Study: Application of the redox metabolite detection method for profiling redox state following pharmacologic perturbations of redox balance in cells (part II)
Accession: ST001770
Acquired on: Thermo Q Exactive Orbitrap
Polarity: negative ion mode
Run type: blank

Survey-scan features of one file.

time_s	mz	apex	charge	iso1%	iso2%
266	73.030	4.9e5	-	-	-
266	125.900	3.5e4	-	-	-
266	269.212	3.2e4	-	-	-
268	156.943	9.5e4	-	-	-
270	122.968	3.5e5	-	-	-
272	169.135	3.2e4	-	-	-
274	236.125	6.6e4	-	-	-
274	152.072	3.3e4	-	-	-
277	94.981	1.4e6	-	-	-
277	81.046	5.6e5	-	-	-
277	134.895	4.6e4	-	-	-
277	93.001	4.3e4	-	-	-
277	166.041	3.6e4	-	-	-
279	100.986	3.6e5	-	-	-
281	114.936	5.3e4	-	-	-
283	116.929	5.6e5	-	-	-
283	156.943	9.7e4	-	-	-
283	250.037	5.0e4	-	-	-
283	295.228	4.0e4	-	-	-
283	135.030	3.6e4	-	-	-
283	131.035	3.3e4	-	-	-
285	91.022	7.2e5	1	3	-
288	191.129	3.7e4	-	-	-
290	133.945	3.5e4	-	-	-
290	130.051	3.3e4	-	-	-
292	166.054	1.7e6	-	-	-
292	116.929	5.2e5	-	-	-
292	105.936	9.8e4	-	-	-
292	170.102	4.5e4	-	-	-
292	93.018	3.2e4	-	-	-
296	156.943	1.1e5	-	-	-
298	91.022	7.1e5	-	-	-
301	170.082	4.0e4	-	-	-
303	73.029	5.4e5	-	-	-
303	125.900	4.0e4	-	-	-
305	143.035	3.8e4	-	-	-
305	125.097	3.7e4	-	-	-
307	81.046	4.7e5	-	-	-
309	73.030	5.0e5	1	5	-
312	116.929	5.0e5	-	-	-
312	201.077	3.6e4	-	-	-
314	166.016	3.3e4	-	-	-
316	350.871	4.5e4	-	-	-
316	133.066	4.1e4	-	-	-
316	134.072	3.5e4	-	-	-
320	121.030	4.8e5	-	-	-
320	122.968	3.3e5	-	-	-
320	156.943	1.1e5	-	-	-
320	103.999	1.0e5	-	-	-
320	248.973	7.7e4	-	-	-
320	134.895	4.3e4	-	-	-
322	127.040	3.4e4	-	-	-
325	116.929	4.2e5	-	-	-
325	125.900	3.7e4	-	-	-
325	116.080	3.4e4	-	-	-
329	122.968	3.4e5	-	-	-
329	135.030	3.4e4	-	-	-
331	204.913	1.3e5	-	-	-
333	310.878	6.0e4	-	-	-
333	440.861	3.5e4	-	-	-
336	116.929	4.6e5	-	-	-
336	272.019	8.1e4	-	-	-
338	156.943	1.4e5	-	-	-
340	197.155	3.2e4	-	-	-
342	146.966	3.4e5	-	-	-
342	273.917	3.5e4	-	-	-
344	91.022	6.5e5	-	-	-
346	355.188	6.9e4	-	-	-
347	313.910	3.3e4	-	-	-
347	101.981	3.3e4	-	-	-
349	81.046	3.5e5	-	-	-
355	221.118	3.4e4	-	-	-
360	91.022	6.4e5	-	-	-
360	100.986	3.5e5	-	-	-
360	156.943	1.5e5	-	-	-
362	166.054	1.6e6	-	-	-
362	116.929	3.9e5	-	-	-
362	312.011	1.4e5	-	-	-
362	244.906	9.2e4	-	-	-
364	125.900	3.8e4	-	-	-
366	417.976	5.5e4	-	-	-
368	73.030	4.8e5	-	-	-
368	290.029	7.4e4	-	-	-
371	400.869	9.0e4	-	-	-
373	100.986	3.6e5	-	-	-
373	170.102	3.3e4	-	-	-
373	133.066	3.2e4	-	-	-
375	411.959	3.2e4	-	-	-
382	312.915	4.3e4	-	-	-
384	121.030	6.8e5	-	-	-
384	73.029	4.6e5	-	-	-
390	116.929	3.5e5	-	-	-
393	81.046	3.0e5	-	-	-
393	377.984	9.4e4	-	-	-
393	103.040	3.3e4	-	-	-
395	166.054	1.7e6	-	-	-
395	188.940	5.4e5	-	-	-
395	228.932	4.9e5	-	-	-
395	122.968	3.6e5	-	-	-
397	121.030	7.0e5	-	-	-
